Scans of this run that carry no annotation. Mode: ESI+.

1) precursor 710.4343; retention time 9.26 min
peaks = {107.087: 8, 140.107: 16, 149.097: 9, 246.184: 16, 282.160: 20, 286.135: 5, 324.174: 10, 325.272: 7, 335.222: 8, 349.205: 5, 353.266: 8, 356.197: 17, 380.177: 6, 383.162: 8, 385.162: 6, 396.191: 33, 397.198: 14, 398.185: 19, 399.201: 11, 413.269: 6, 526.255: 7, 544.412: 7, 548.280: 5, 690.393: 7, 697.387: 7, 707.402: 8, 708.340: 9, 708.422: 100}

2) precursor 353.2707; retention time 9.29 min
peaks = {105.073: 4, 109.100: 8, 153.026: 3, 170.995: 5, 172.995: 3, 173.025: 3, 176.995: 3, 185.012: 4, 187.007: 6, 188.008: 4, 195.102: 3, 199.009: 3, 239.057: 3, 263.237: 6, 280.264: 3, 295.279: 3, 296.858: 4, 309.137: 4, 311.155: 7, 311.196: 5, 329.162: 7, 331.154: 6, 333.150: 3, 338.341: 19, 339.283: 4, 351.229: 41, 351.286: 6, 353.266: 100}

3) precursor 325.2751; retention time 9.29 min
peaks = {135.908: 4, 141.074: 3, 145.101: 4, 147.119: 4, 151.112: 3, 157.102: 5, 179.138: 4, 189.163: 4, 223.090: 4, 277.216: 6, 293.218: 5, 323.152: 3, 323.194: 3, 323.249: 4, 325.271: 100}

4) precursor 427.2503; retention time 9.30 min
peaks = {107.082: 2, 109.099: 2, 167.106: 2, 187.076: 2, 189.016: 2, 191.184: 2, 199.075: 2, 203.109: 2, 267.166: 2, 301.141: 3, 301.219: 2, 315.117: 6, 316.126: 1, 325.266: 2, 326.274: 2, 393.302: 1, 425.226: 2, 425.304: 3, 427.246: 100}

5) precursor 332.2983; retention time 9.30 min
peaks = {95.089: 8, 109.100: 9, 121.102: 8, 133.100: 8, 134.107: 8, 140.106: 14, 147.116: 9, 149.130: 10, 163.146: 21, 165.163: 8, 176.153: 8, 177.162: 8, 184.172: 7, 191.180: 17, 208.168: 8, 224.128: 10, 236.203: 9, 239.238: 28, 240.239: 9, 240.272: 9, 247.167: 8, 257.248: 11, 268.215: 7, 311.194: 7, 313.274: 34, 314.276: 15, 330.249: 33, 332.293: 100}

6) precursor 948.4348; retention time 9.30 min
peaks = {247.152: 4, 318.713: 4, 367.193: 17, 368.197: 3, 465.313: 2, 569.239: 2, 597.386: 3, 622.509: 4, 673.288: 7, 674.385: 2, 675.300: 3, 697.432: 2, 697.475: 4, 747.315: 4, 816.300: 3, 847.368: 6, 849.332: 4, 886.418: 3, 916.396: 6, 930.400: 6, 931.423: 3, 946.407: 6, 946.585: 2, 948.427: 100}

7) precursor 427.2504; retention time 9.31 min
peaks = {137.063: 4, 167.107: 3, 189.015: 4, 197.153: 4, 223.009: 3, 243.179: 2, 253.223: 3, 301.143: 3, 315.117: 3, 316.122: 2, 325.273: 4, 343.155: 3, 425.222: 2, 425.289: 3, 427.246: 100}

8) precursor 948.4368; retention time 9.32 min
peaks = {259.185: 2, 309.199: 2, 348.667: 2, 349.105: 2, 367.193: 6, 368.219: 3, 623.436: 3, 673.281: 5, 674.311: 2, 691.508: 2, 747.332: 3, 748.328: 3, 788.391: 2, 847.372: 5, 848.329: 5, 850.350: 3, 886.419: 3, 902.411: 3, 904.398: 2, 916.391: 4, 916.439: 2, 917.382: 2, 930.422: 3, 931.379: 2, 931.400: 2, 932.415: 2, 946.416: 2, 948.425: 100}

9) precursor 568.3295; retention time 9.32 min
peaks = {92.962: 7, 140.106: 8, 168.078: 6, 172.135: 6, 173.046: 5, 187.071: 5, 195.103: 5, 230.081: 12, 239.095: 5, 273.126: 5, 275.162: 4, 290.100: 5, 311.201: 5, 312.122: 6, 312.228: 10, 313.212: 5, 320.174: 7, 321.731: 6, 403.190: 6, 413.318: 5, 429.145: 4, 449.282: 7, 549.491: 4, 566.240: 50, 566.375: 8, 568.324: 100}

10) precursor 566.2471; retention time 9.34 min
peaks = {140.107: 64, 177.123: 36, 187.064: 27, 205.081: 40, 247.241: 24, 275.116: 29, 282.279: 41, 283.280: 100, 312.229: 34, 315.177: 38, 318.123: 27, 321.235: 43, 326.299: 40, 329.158: 37, 402.762: 36, 427.150: 31, 427.305: 27, 449.284: 50, 456.178: 31, 488.260: 38, 496.222: 27, 563.227: 46, 563.333: 31, 564.255: 25, 564.342: 41}

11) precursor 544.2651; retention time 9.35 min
peaks = {51.015: 8, 63.978: 7, 107.085: 5, 121.099: 10, 131.090: 6, 140.107: 100, 141.110: 29, 149.095: 10, 167.105: 7, 172.117: 8, 196.071: 12, 201.124: 7, 249.138: 7, 255.971: 8, 258.133: 9, 271.111: 8, 280.131: 13, 306.208: 7, 311.192: 11, 316.240: 8, 342.180: 15, 343.195: 6, 344.185: 6, 377.170: 9, 380.171: 7, 427.310: 11, 542.292: 8, 542.409: 7}

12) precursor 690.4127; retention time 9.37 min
peaks = {95.094: 8, 140.109: 12, 158.120: 7, 199.026: 13, 338.227: 6, 343.194: 6, 345.107: 8, 361.695: 8, 367.194: 39, 371.161: 6, 378.174: 5, 388.209: 8, 396.190: 100, 396.255: 6, 397.190: 12, 398.193: 31, 399.191: 10, 423.311: 6, 429.264: 8, 517.302: 8, 530.906: 8, 635.383: 9, 665.364: 8, 686.394: 10, 687.389: 9, 688.389: 99, 688.480: 9, 690.405: 88}

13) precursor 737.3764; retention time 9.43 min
peaks = {396.191: 8, 535.292: 100, 536.294: 33, 537.289: 29, 538.291: 9, 737.367: 77}

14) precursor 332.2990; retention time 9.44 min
peaks = {52.946: 2, 107.083: 3, 109.101: 5, 119.085: 3, 121.100: 2, 128.105: 3, 135.115: 4, 137.128: 3, 140.106: 5, 141.106: 3, 149.131: 5, 154.122: 2, 163.149: 6, 175.142: 3, 177.166: 5, 184.167: 13, 185.170: 3, 191.178: 10, 192.177: 2, 203.176: 2, 204.184: 2, 205.195: 4, 222.182: 3, 247.242: 3, 273.261: 8, 276.230: 2, 330.253: 3, 332.294: 100}

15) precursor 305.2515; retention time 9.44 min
peaks = {95.085: 8, 105.071: 6, 107.083: 11, 109.103: 5, 119.083: 12, 121.099: 8, 128.060: 5, 129.077: 6, 131.086: 10, 133.100: 8, 137.131: 6, 143.083: 5, 147.117: 14, 149.097: 5, 153.090: 6, 157.100: 5, 161.095: 8, 161.132: 5, 167.112: 7, 175.113: 5, 177.165: 7, 191.181: 5, 207.137: 7, 221.155: 11, 223.170: 7, 235.169: 10, 287.237: 16, 305.248: 100}

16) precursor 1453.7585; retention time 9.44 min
peaks = {737.365: 100, 738.366: 39, 739.364: 59, 740.364: 22, 741.364: 14, 742.369: 5}

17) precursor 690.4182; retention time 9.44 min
peaks = {115.088: 6, 140.107: 8, 158.121: 5, 178.122: 4, 193.125: 6, 251.168: 5, 264.183: 4, 293.205: 6, 297.181: 4, 339.231: 5, 345.235: 4, 356.203: 6, 378.175: 7, 396.191: 40, 397.205: 12, 398.187: 18, 399.195: 11, 411.189: 4, 413.268: 6, 486.322: 4, 535.816: 6, 686.395: 5, 687.384: 13, 687.478: 8, 688.396: 8, 688.522: 4, 690.411: 100}

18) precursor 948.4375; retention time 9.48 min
peaks = {673.286: 1, 674.287: 1, 675.292: 1, 685.325: 1, 729.322: 1, 747.324: 2, 748.322: 1, 778.250: 1, 847.382: 2, 848.340: 3, 849.341: 1, 850.335: 1, 886.424: 3, 887.435: 1, 888.426: 1, 898.385: 1, 916.399: 2, 917.398: 1, 930.413: 3, 931.411: 2, 932.410: 1, 948.426: 100}

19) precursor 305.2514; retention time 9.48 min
peaks = {93.067: 10, 94.074: 7, 105.071: 7, 107.084: 10, 117.070: 7, 119.084: 7, 121.101: 16, 131.086: 9, 135.115: 12, 143.094: 7, 145.100: 8, 147.117: 11, 149.098: 8, 151.147: 9, 161.096: 17, 161.131: 7, 163.146: 10, 175.112: 9, 175.146: 7, 177.161: 9, 179.102: 7, 193.123: 10, 207.137: 9, 223.172: 8, 235.168: 16, 269.224: 7, 287.236: 20, 305.247: 100}

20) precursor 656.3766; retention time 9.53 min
peaks = {109.101: 6, 140.106: 24, 145.102: 8, 149.095: 9, 158.122: 6, 161.078: 9, 163.113: 8, 174.084: 7, 267.122: 19, 268.128: 11, 309.132: 9, 315.194: 13, 323.187: 16, 326.680: 7, 349.208: 11, 371.162: 8, 377.185: 7, 388.166: 7, 395.247: 7, 415.175: 10, 433.175: 9, 489.251: 15, 527.303: 13, 545.307: 19, 546.316: 7, 554.329: 15, 641.412: 15, 656.369: 100}

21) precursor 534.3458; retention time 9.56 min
peaks = {197.086: 8, 253.163: 7, 267.152: 7, 397.284: 5, 415.306: 16, 416.310: 7, 455.718: 8, 478.261: 5, 514.217: 8, 534.340: 100}

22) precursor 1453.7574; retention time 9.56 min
peaks = {737.365: 100, 738.371: 34, 739.364: 74, 740.366: 35, 741.360: 14, 742.365: 7}

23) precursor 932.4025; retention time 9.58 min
peaks = {147.036: 4, 154.120: 6, 225.007: 5, 359.163: 6, 372.154: 5, 377.184: 5, 521.195: 6, 554.229: 5, 557.263: 5, 653.295: 5, 690.317: 5, 691.322: 8, 726.241: 6, 779.329: 5, 796.323: 6, 879.420: 5, 883.371: 6, 883.462: 5, 910.420: 9, 911.442: 5, 912.461: 5, 914.380: 7, 927.163: 5, 927.441: 13, 928.446: 100, 929.448: 66, 930.441: 16, 932.395: 52}

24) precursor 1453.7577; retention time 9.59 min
peaks = {737.367: 100, 738.370: 49, 739.366: 75, 740.370: 33, 741.365: 17}

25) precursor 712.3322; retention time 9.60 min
peaks = {107.085: 9, 121.100: 14, 140.107: 67, 143.061: 8, 149.096: 35, 185.074: 10, 187.059: 6, 217.069: 6, 230.076: 5, 246.184: 39, 247.189: 8, 282.162: 73, 283.165: 16, 284.158: 16, 324.172: 100, 325.176: 15, 326.172: 14, 342.183: 5, 356.195: 15, 358.197: 5, 374.206: 5, 396.197: 7, 526.247: 70, 527.250: 15, 528.248: 17, 697.371: 5, 709.418: 5, 712.324: 54}

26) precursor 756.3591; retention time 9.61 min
peaks = {115.038: 4, 173.042: 8, 179.114: 6, 187.066: 5, 217.072: 10, 231.088: 7, 261.098: 6, 271.162: 4, 274.103: 14, 277.134: 6, 290.101: 5, 318.138: 8, 334.129: 7, 356.216: 4, 369.304: 9, 378.158: 8, 396.194: 11, 397.193: 6, 398.253: 6, 492.237: 6, 752.421: 6, 753.359: 8, 753.400: 5, 753.519: 14, 754.340: 4, 754.360: 7, 754.431: 8, 756.350: 100}

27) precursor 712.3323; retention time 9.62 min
peaks = {107.085: 5, 121.100: 5, 131.085: 6, 140.107: 43, 149.096: 26, 173.043: 5, 182.121: 4, 185.076: 8, 187.062: 5, 217.075: 7, 230.081: 13, 246.073: 11, 246.186: 28, 282.162: 64, 283.165: 9, 284.157: 17, 305.119: 4, 318.131: 7, 324.174: 75, 325.178: 9, 326.171: 7, 356.198: 9, 372.145: 4, 396.190: 14, 526.247: 48, 527.250: 16, 528.248: 17, 712.323: 100}

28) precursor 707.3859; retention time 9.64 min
peaks = {128.121: 23, 164.068: 94, 173.046: 25, 175.114: 29, 187.060: 27, 191.060: 23, 217.070: 74, 246.076: 39, 290.100: 36, 333.210: 31, 334.127: 38, 337.213: 24, 364.161: 36, 365.259: 33, 396.187: 100, 429.264: 23, 505.277: 23, 571.309: 28, 572.308: 33, 618.325: 24, 619.300: 29, 688.529: 24, 690.337: 53, 691.355: 26, 704.401: 27, 704.416: 29, 705.337: 92, 705.401: 36}

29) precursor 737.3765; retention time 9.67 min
peaks = {396.191: 8, 535.293: 100, 536.295: 29, 537.290: 27, 538.291: 8, 737.369: 87}

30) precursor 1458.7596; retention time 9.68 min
peaks = {737.366: 68, 738.370: 48, 739.366: 100, 740.368: 63, 741.367: 43, 742.369: 16, 743.373: 4}

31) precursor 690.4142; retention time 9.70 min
peaks = {163.151: 6, 164.071: 34, 165.075: 7, 167.087: 9, 183.077: 5, 195.078: 9, 253.120: 5, 295.246: 5, 315.191: 13, 349.202: 4, 374.212: 4, 377.193: 4, 396.191: 100, 397.193: 22, 398.188: 14, 399.196: 8, 421.212: 9, 519.697: 6, 571.302: 24, 572.307: 7, 616.365: 5, 670.398: 4, 687.394: 7, 687.439: 11, 688.394: 92, 688.483: 7, 690.406: 96}

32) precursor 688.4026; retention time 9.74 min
peaks = {117.073: 5, 140.102: 7, 164.070: 33, 165.073: 7, 167.084: 7, 181.096: 5, 197.104: 5, 209.093: 5, 253.096: 5, 273.126: 5, 285.123: 7, 315.191: 16, 322.151: 5, 334.117: 7, 335.213: 6, 374.203: 6, 378.174: 6, 396.192: 86, 397.192: 25, 397.260: 5, 398.183: 29, 399.184: 8, 571.305: 34, 572.306: 14, 686.383: 5, 686.462: 5, 686.880: 5, 688.394: 100}

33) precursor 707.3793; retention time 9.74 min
peaks = {120.043: 15, 164.070: 100, 165.075: 16, 173.048: 18, 181.100: 18, 186.046: 15, 187.060: 35, 209.095: 22, 217.071: 27, 230.077: 83, 246.073: 17, 261.106: 21, 273.127: 47, 318.132: 19, 319.121: 14, 334.125: 20, 336.128: 14, 362.151: 15, 396.193: 35, 398.187: 14, 571.306: 36, 572.313: 21, 575.278: 18, 579.278: 15, 690.337: 64, 691.344: 16, 692.362: 19, 707.377: 72}

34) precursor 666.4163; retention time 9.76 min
peaks = {95.084: 28, 107.087: 23, 121.098: 29, 140.108: 39, 149.097: 28, 155.105: 24, 158.115: 84, 172.134: 47, 173.042: 42, 178.127: 22, 181.083: 19, 190.142: 22, 231.080: 24, 342.184: 25, 356.196: 68, 357.201: 58, 358.200: 21, 374.208: 100, 376.204: 29, 377.204: 23, 396.190: 37, 397.392: 21, 398.195: 28, 577.245: 25, 636.370: 27, 647.348: 27, 663.430: 24, 664.393: 81}

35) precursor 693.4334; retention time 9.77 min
peaks = {140.109: 8, 155.121: 9, 164.070: 41, 165.068: 15, 209.089: 9, 210.091: 6, 273.127: 12, 312.142: 6, 324.143: 7, 349.196: 9, 396.192: 48, 397.191: 21, 398.186: 46, 399.191: 14, 400.180: 10, 413.267: 10, 418.308: 8, 436.313: 8, 453.889: 9, 464.235: 7, 571.306: 7, 572.310: 11, 616.355: 8, 689.399: 25, 690.396: 100, 691.394: 56, 691.492: 10, 693.430: 38}

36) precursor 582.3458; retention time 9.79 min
peaks = {105.070: 6, 121.101: 6, 140.108: 9, 187.059: 7, 217.071: 6, 219.070: 4, 225.156: 8, 234.156: 5, 246.073: 6, 269.170: 5, 280.157: 5, 331.173: 6, 396.194: 19, 397.198: 10, 398.185: 8, 463.306: 7, 496.232: 5, 521.386: 9, 526.333: 6, 579.450: 6, 580.259: 5, 580.337: 16, 580.409: 8, 580.445: 6, 582.339: 100}

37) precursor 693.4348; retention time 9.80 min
peaks = {140.101: 18, 164.070: 37, 230.155: 10, 273.121: 12, 315.189: 10, 349.202: 10, 350.202: 13, 364.178: 9, 374.216: 11, 381.269: 16, 383.314: 19, 396.137: 13, 396.189: 100, 397.193: 27, 398.185: 49, 421.213: 9, 466.278: 11, 551.303: 9, 571.310: 25, 572.314: 23, 573.308: 18, 618.393: 10, 648.200: 11, 689.403: 14, 690.391: 91, 690.529: 10, 691.398: 56, 693.431: 72}

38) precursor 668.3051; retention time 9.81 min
peaks = {115.039: 6, 140.107: 10, 143.073: 4, 155.106: 6, 158.117: 10, 172.134: 4, 173.045: 4, 173.137: 4, 187.063: 4, 230.079: 4, 274.105: 3, 290.096: 6, 331.187: 4, 335.215: 4, 356.199: 7, 357.204: 10, 358.194: 3, 374.210: 8, 397.196: 3, 398.193: 4, 549.268: 4, 577.237: 3, 636.372: 5, 665.347: 3, 665.408: 4, 665.463: 3, 666.413: 8, 668.299: 100}

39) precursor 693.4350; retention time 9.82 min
peaks = {121.102: 13, 133.085: 10, 133.103: 12, 164.070: 45, 165.074: 18, 177.113: 17, 201.130: 12, 223.090: 12, 245.158: 13, 261.113: 13, 349.208: 13, 373.272: 12, 383.310: 16, 396.189: 97, 397.195: 38, 398.189: 70, 399.196: 34, 524.250: 12, 571.305: 37, 572.296: 38, 674.404: 10, 689.399: 24, 690.181: 12, 690.397: 100, 690.514: 14, 690.664: 17, 691.407: 57, 691.473: 11}

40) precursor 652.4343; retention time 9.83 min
peaks = {74.026: 7, 87.076: 7, 140.106: 36, 158.115: 15, 172.134: 9, 190.069: 7, 190.148: 6, 223.092: 7, 293.208: 9, 312.151: 8, 325.160: 7, 331.183: 7, 334.744: 8, 335.091: 7, 335.218: 100, 336.155: 7, 336.222: 26, 336.271: 10, 337.228: 9, 337.277: 7, 339.287: 81, 340.294: 15, 356.198: 15, 374.213: 15, 495.278: 9, 538.817: 7, 650.413: 18, 652.428: 15}

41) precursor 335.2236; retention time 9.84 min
peaks = {130.026: 3, 149.023: 16, 150.030: 8, 167.031: 2, 177.128: 3, 189.130: 2, 223.094: 5, 299.220: 2, 333.272: 2, 335.219: 100}

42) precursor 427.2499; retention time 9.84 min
peaks = {131.108: 6, 197.140: 5, 257.148: 4, 294.976: 4, 315.126: 12, 424.314: 6, 425.232: 4, 425.284: 8, 427.246: 100}

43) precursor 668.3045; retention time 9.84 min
peaks = {140.109: 8, 158.118: 14, 173.046: 11, 217.072: 9, 249.132: 5, 290.101: 8, 316.682: 6, 335.221: 19, 336.219: 10, 336.279: 8, 339.166: 6, 339.285: 9, 343.148: 5, 351.282: 6, 356.205: 13, 357.202: 12, 358.202: 10, 374.211: 13, 375.204: 11, 376.210: 8, 396.191: 13, 398.193: 6, 487.215: 6, 652.431: 6, 664.379: 6, 665.406: 10, 666.404: 12, 668.301: 100}

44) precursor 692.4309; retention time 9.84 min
peaks = {164.072: 13, 184.034: 4, 195.090: 5, 271.151: 4, 292.199: 4, 315.192: 6, 368.180: 4, 374.209: 6, 377.326: 4, 389.217: 5, 393.253: 4, 396.193: 60, 397.196: 15, 398.189: 31, 399.193: 9, 421.223: 6, 439.273: 5, 523.299: 5, 571.303: 13, 572.302: 11, 573.298: 5, 633.264: 5, 634.385: 6, 688.393: 14, 689.399: 33, 690.200: 6, 690.400: 60, 692.425: 100}

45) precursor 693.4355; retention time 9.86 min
peaks = {221.150: 6, 227.835: 6, 251.047: 6, 260.326: 6, 286.129: 6, 316.198: 6, 322.145: 9, 324.148: 7, 339.284: 6, 344.775: 6, 375.283: 6, 377.268: 7, 381.258: 7, 396.192: 89, 397.195: 35, 398.189: 89, 399.192: 16, 400.191: 11, 401.244: 6, 533.903: 8, 571.306: 7, 618.380: 6, 689.399: 14, 690.396: 80, 691.400: 38, 691.482: 7, 691.932: 7, 693.428: 100}

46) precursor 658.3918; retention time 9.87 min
peaks = {140.107: 11, 162.089: 7, 262.262: 4, 294.693: 4, 330.278: 5, 336.274: 5, 337.221: 4, 337.283: 4, 339.287: 100, 340.291: 34, 342.277: 6, 344.170: 4, 345.264: 6, 345.769: 7, 347.261: 5, 364.163: 5, 366.165: 4, 431.244: 5, 503.302: 5, 545.314: 4, 655.356: 5, 655.417: 5, 656.357: 4, 658.384: 28}

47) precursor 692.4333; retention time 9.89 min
peaks = {151.110: 6, 196.018: 5, 236.121: 8, 315.193: 8, 339.288: 6, 347.251: 5, 374.206: 6, 375.226: 5, 375.782: 4, 380.277: 5, 396.190: 100, 397.194: 21, 398.190: 65, 399.192: 11, 400.191: 7, 492.356: 5, 598.315: 4, 618.365: 5, 647.156: 4, 674.408: 7, 688.396: 23, 689.402: 29, 689.507: 5, 690.188: 6, 690.328: 6, 690.392: 67, 690.539: 4}

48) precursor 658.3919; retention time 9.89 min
peaks = {118.059: 4, 140.105: 10, 187.130: 5, 299.199: 5, 318.208: 6, 336.276: 9, 336.774: 9, 339.205: 5, 339.286: 100, 339.340: 7, 340.290: 27, 341.292: 6, 345.266: 11, 347.254: 5, 364.168: 13, 366.165: 5, 373.273: 6, 376.219: 7, 461.334: 8, 495.427: 5, 501.285: 6, 519.286: 7, 521.294: 5, 603.473: 5, 655.355: 7, 656.314: 6, 656.433: 8, 658.383: 73}

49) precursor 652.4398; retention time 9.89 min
peaks = {95.086: 10, 140.108: 17, 149.096: 7, 158.118: 14, 159.120: 7, 172.133: 6, 190.146: 5, 191.147: 6, 313.167: 7, 335.220: 16, 336.215: 5, 336.282: 7, 336.782: 9, 337.783: 8, 339.286: 100, 340.295: 27, 356.202: 10, 358.197: 5, 364.169: 10, 374.209: 22, 375.210: 8, 376.202: 8, 392.217: 7, 515.256: 5, 634.385: 11, 636.383: 5, 650.441: 8, 652.436: 29}

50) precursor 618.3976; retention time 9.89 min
peaks = {98.059: 5, 105.066: 11, 119.087: 7, 123.083: 8, 140.106: 100, 141.107: 6, 145.100: 6, 175.147: 6, 176.158: 7, 183.101: 6, 241.204: 6, 251.091: 8, 259.205: 16, 260.212: 6, 285.194: 7, 306.209: 7, 324.224: 13, 339.285: 7, 342.179: 14, 343.187: 6, 362.190: 5, 418.289: 6, 434.297: 7, 477.410: 8, 603.434: 10, 615.445: 12, 616.368: 10, 618.390: 45}

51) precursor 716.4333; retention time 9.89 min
peaks = {121.067: 8, 130.074: 9, 173.049: 8, 174.087: 8, 203.183: 9, 282.154: 7, 283.265: 6, 288.299: 9, 301.032: 8, 309.139: 8, 310.154: 8, 336.282: 8, 339.286: 12, 342.179: 7, 356.226: 11, 373.271: 7, 374.215: 6, 396.190: 39, 397.191: 9, 397.236: 8, 398.191: 14, 479.329: 6, 558.850: 12, 660.168: 8, 713.314: 10, 713.401: 11, 714.422: 11, 716.426: 100}

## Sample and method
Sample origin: Cyanobacteria
Instrument: maXis
Study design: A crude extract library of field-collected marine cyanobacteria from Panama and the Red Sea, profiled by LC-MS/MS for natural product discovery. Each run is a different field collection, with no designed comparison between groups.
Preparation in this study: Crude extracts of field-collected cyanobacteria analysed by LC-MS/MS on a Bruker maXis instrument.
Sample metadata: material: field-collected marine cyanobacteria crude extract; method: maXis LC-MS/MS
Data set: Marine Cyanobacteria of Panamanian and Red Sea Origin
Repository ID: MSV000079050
